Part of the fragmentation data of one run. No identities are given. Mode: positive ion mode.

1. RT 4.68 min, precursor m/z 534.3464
87.0443	122
89.0599	880
95.0489	33
103.0755	999
104.0787	56
109.0649	39
117.0911	44
123.0804	39
133.0860	635
147.1017	397
177.1124	193
447.3467	62
517.3226	56

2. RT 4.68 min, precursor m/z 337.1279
157.1016	296
159.1169	240
171.1173	275
201.1282	241
203.1060	314
229.1227	239
273.1118	421
273.1472	290
291.1239	307
292.1191	249
301.1441	333
302.1409	254
319.1201	438
319.1527	366
320.1143	273
320.1508	671
321.1333	315
337.1278	999

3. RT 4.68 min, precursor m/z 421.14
109.0649	156
157.1015	166
163.0753	143
253.1220	158
267.1372	156
311.1274	143
313.1441	143
343.1190	137
357.1345	250
359.1497	231
375.1434	182
385.1282	151
403.1346	279
403.1803	182
404.1357	192
404.1819	184
405.1600	175
421.1454	999

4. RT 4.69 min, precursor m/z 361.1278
119.0858	471
123.0806	408
143.0856	414
171.1172	571
183.1171	433
211.1119	698
229.1216	483
239.1058	473
257.1173	448
271.1328	466
299.1286	999
300.1271	474
317.1395	712
318.1371	442
327.1228	481
345.1357	993
346.1288	877
346.1712	671

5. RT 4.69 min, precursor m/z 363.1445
157.1012	405
185.0965	373
187.1120	370
213.1272	415
227.1079	441
241.1229	476
255.1380	451
259.1327	444
273.1486	410
283.1326	435
301.1078	389
301.1436	884
319.1560	460
330.1366	434
347.1188	391
347.1516	679
348.1465	999
349.1290	370

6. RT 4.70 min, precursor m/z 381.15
215.1069	515
229.1223	526
257.1176	642
271.1329	469
283.1328	402
299.1276	465
301.1429	595
317.1383	615
318.1383	396
329.1381	405
345.1342	580
347.1122	444
347.1494	724
363.1453	840
364.1389	578
365.1264	397
365.1618	692
381.1544	999

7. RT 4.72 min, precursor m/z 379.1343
89.0598	304
133.0861	188
157.1013	169
227.1078	200
241.1234	171
269.1172	180
315.1224	274
315.1587	218
333.1340	251
343.1176	170
343.1552	170
345.1346	240
361.1243	291
361.1700	243
362.1211	274
362.1641	267
363.1441	269
379.1376	999

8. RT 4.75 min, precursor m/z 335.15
89.0600	234
119.0854	156
157.1015	223
159.1169	155
171.1172	154
173.0962	190
187.1118	169
229.1222	268
243.1376	178
257.1170	194
271.1326	311
289.1438	189
290.1402	209
303.1356	157
317.1397	317
318.1366	286
318.1733	168
335.1508	999

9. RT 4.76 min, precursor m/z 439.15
95.0493	332
227.1066	366
253.1234	342
271.1324	313
299.1275	364
313.1432	407
341.1386	379
357.1324	369
359.1494	740
375.1436	422
377.1623	481
387.1447	393
403.1333	334
405.1571	821
421.1449	380
422.1473	333
423.1714	519
439.1523	999

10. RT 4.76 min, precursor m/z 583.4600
96.0809	77
114.0915	242
209.1650	258
210.1685	32
226.1914	69
228.1594	95
322.2486	184
323.2517	40
339.2760	33
341.2437	32
435.3329	140
436.3360	41
453.3428	49
548.4170	287
549.4204	147
566.4283	999
567.4313	457

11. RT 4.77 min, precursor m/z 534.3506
87.0443	82
89.0599	960
90.0632	40
95.0494	37
103.0754	999
104.0789	57
109.0650	33
117.0913	35
131.0706	34
133.0860	612
134.0892	38
147.1018	393
177.1125	169
221.1372	32
447.3454	54
499.1664	38
517.3206	53

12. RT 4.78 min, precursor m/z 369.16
89.0598	557
173.0961	451
243.1378	517
245.1173	581
271.1323	450
287.1273	518
289.1070	526
289.1436	728
305.1383	607
317.1385	600
333.1331	612
334.1332	458
335.1116	767
335.1488	999
351.1454	616
352.1427	478
353.1228	551
353.1602	775

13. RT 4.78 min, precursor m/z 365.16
145.1013	203
213.1280	201
241.1230	206
255.1377	204
259.1311	224
283.1325	199
287.1281	192
301.1086	225
301.1437	377
319.1542	267
320.1523	233
329.1384	214
334.1288	206
343.1127	283
347.1515	378
348.1469	383
349.1296	219
365.1600	999

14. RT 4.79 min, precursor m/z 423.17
89.0599	298
147.0811	271
285.1122	272
297.1476	345
313.1431	284
341.1390	303
343.1552	330
359.1501	371
371.1528	315
387.1441	298
388.1385	268
389.1141	286
389.1655	433
405.1559	484
406.1497	404
407.1339	289
407.1807	332
423.1690	999

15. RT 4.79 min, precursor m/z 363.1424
123.0806	134
157.1013	134
159.1169	122
171.1168	159
183.1171	130
201.0909	130
211.1118	119
253.1235	149
257.1171	132
271.1331	125
299.1275	213
317.1391	218
318.1356	177
327.1227	140
345.1345	234
346.1284	203
346.1672	221
363.1437	999

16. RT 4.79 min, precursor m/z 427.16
203.1068	325
215.1062	322
231.1022	320
257.1180	336
283.1328	321
287.1278	372
301.1430	342
329.1379	560
333.1352	331
347.1120	379
347.1494	737
363.1436	337
365.1218	328
365.1631	382
375.1446	772
393.1162	523
393.1587	999
411.1734	473

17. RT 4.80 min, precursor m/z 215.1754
85.0650	43
87.0442	75
88.1122	90
100.0758	69
111.0442	53
128.0706	87
130.0652	280
170.1541	736
171.1576	101
198.1489	999
199.1523	168

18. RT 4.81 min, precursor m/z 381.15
201.0910	301
229.1224	381
257.1173	294
273.1486	308
299.1278	327
301.1432	432
317.1386	514
319.1174	286
319.1549	289
335.1497	298
345.1341	401
347.1127	310
347.1497	612
363.1460	508
364.1393	330
365.1221	291
365.1620	458
381.1540	999

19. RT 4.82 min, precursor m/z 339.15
89.0599	641
145.1011	566
159.1174	556
173.0967	568
187.1120	699
215.1072	755
217.1226	567
229.1224	633
233.1168	622
259.1332	550
275.1281	695
293.1389	662
294.1349	650
303.1228	694
305.1385	710
321.1336	999
322.1307	928
323.1498	796

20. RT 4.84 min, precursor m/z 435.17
83.0494	135
93.0699	149
95.0493	165
105.0702	123
109.0649	145
173.0967	128
283.1324	125
311.1270	161
325.1446	120
353.1393	142
371.1498	195
372.1491	121
389.1608	144
399.1452	139
401.1624	134
417.1548	339
418.1457	299
435.1684	999

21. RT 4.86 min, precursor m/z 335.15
105.0700	212
131.0854	214
157.1015	239
159.1163	213
173.0958	222
201.1276	234
215.1066	264
229.1225	406
243.1374	307
271.1334	392
289.1436	246
290.1414	283
299.1286	247
317.1045	216
317.1398	446
318.1346	489
318.1725	220
335.1503	999

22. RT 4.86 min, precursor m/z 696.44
87.0442	167
89.0599	999
131.0706	49
133.0860	608
134.0895	34
177.1124	185

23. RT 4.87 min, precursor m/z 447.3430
83.0493	617
95.0490	720
95.0859	629
109.0646	768
119.0857	672
125.0599	625
135.0807	632
137.0600	701
157.1015	590
159.0812	722
227.1075	580
245.0812	574
383.1503	647
395.1316	846
413.1474	999
429.1565	836
430.1488	563
447.3456	822

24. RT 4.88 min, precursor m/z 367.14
173.0963	365
215.1077	450
229.1221	457
243.1016	376
243.1379	357
259.1319	357
287.1276	519
303.1226	440
303.1587	352
305.1378	396
321.1341	416
331.1173	410
333.1332	650
336.1082	372
349.1275	427
350.1634	455
351.1447	737
367.1375	999

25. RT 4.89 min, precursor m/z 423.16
89.0598	583
241.1232	585
257.1176	690
271.1330	624
297.1480	656
299.1272	732
341.1393	727
343.1554	999
359.1490	888
361.1660	671
371.1508	647
387.1454	821
389.1158	804
389.1656	894
405.1579	906
406.1463	853
407.1252	645
407.1801	667

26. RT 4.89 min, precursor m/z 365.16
157.1015	231
187.1123	259
227.1069	265
241.1234	253
259.1321	276
273.1115	253
283.1324	279
301.1430	455
319.1547	314
320.1526	243
329.1384	349
331.1543	284
334.1299	251
343.1124	407
347.1508	511
348.1471	499
349.1669	295
365.1599	999

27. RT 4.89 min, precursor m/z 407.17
145.1015	170
241.1228	196
255.1380	149
283.1327	211
301.1435	172
325.1440	192
343.1184	176
343.1559	243
344.1550	176
345.1326	188
372.1486	201
373.1269	216
389.1241	216
389.1666	258
390.1564	366
391.1336	198
391.1780	168
407.1711	999

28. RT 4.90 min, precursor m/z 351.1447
159.1169	199
161.0966	170
185.0968	173
199.1121	176
227.1074	186
241.1230	174
243.1383	180
245.1168	173
287.1278	253
289.1442	184
305.1386	215
306.1361	181
315.1224	207
333.1345	335
334.1299	246
334.1685	238
335.1495	300
351.1433	999

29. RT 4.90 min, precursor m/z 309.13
117.0546	387
119.0856	229
145.1014	256
159.1173	271
171.1166	227
175.1119	240
203.1065	330
217.1222	342
236.1281	228
245.1167	385
246.1133	394
263.1283	310
264.1237	310
291.1230	369
292.1194	414
292.1557	294
293.1386	249
309.1322	999

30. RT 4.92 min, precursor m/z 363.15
123.0808	460
157.1015	576
171.1166	589
183.1174	562
187.1118	469
213.1278	466
215.1068	487
239.1074	467
257.1161	500
271.1331	540
299.1278	714
301.1430	432
317.1388	855
327.1230	476
345.1353	999
345.1723	530
346.1299	727
346.1677	754

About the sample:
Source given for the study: environmental samples
Instrument: Q Exactive
Preparation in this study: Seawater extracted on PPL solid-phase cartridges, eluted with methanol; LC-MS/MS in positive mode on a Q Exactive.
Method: positive mode
Extract: PPL solid-phase extraction
Material: seawater dissolved organic matter
Dataset: Marine DOM Hawaii K-Bay Survey
